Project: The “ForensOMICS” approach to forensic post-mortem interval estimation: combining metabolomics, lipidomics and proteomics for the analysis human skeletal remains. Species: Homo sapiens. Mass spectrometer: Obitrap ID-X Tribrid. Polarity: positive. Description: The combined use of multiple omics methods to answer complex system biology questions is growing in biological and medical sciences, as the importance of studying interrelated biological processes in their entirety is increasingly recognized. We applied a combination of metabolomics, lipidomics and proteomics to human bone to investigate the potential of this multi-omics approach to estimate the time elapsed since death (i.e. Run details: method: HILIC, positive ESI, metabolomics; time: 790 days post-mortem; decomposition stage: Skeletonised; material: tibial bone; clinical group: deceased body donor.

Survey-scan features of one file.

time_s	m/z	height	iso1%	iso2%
842	124.087	1.3e5	-	-
843	549.915	4.0e4	-	-
854	593.941	4.9e4	-	-
855	130.158	2.1e5	-	-
855	124.086	1.7e5	-	-
855	659.980	8.9e4	-	-
855	747.531	5.7e4	109	-
855	726.019	5.4e4	-	-
855	571.928	5.3e4	36	-
855	623.450	5.2e4	-	-
855	652.409	5.0e4	-	-
855	645.964	4.9e4	-	-
855	696.435	4.8e4	26	-
855	579.926	4.6e4	-	-
855	454.850	4.0e4	-	-
855	535.398	3.9e4	-	-
858	328.232	5.1e4	-	-
862	127.058	1.1e5	-	-
862	770.046	4.9e4	-	-
867	182.984	2.8e5	5	-
867	113.963	1.3e5	-	-
867	200.972	6.8e4	-	-
867	182.961	4.3e4	-	-
871	124.087	1.7e5	-	-
875	652.409	5.6e4	25	-
875	579.424	5.3e4	-	-
875	770.046	5.0e4	-	-
877	124.086	2.0e5	-	-
881	130.159	2.0e5	-	-
886	113.963	1.1e5	-	-
886	223.988	6.7e4	-	-
888	372.259	4.4e4	-	-
893	494.810	7.0e4	-	-
893	471.795	4.8e4	-	-
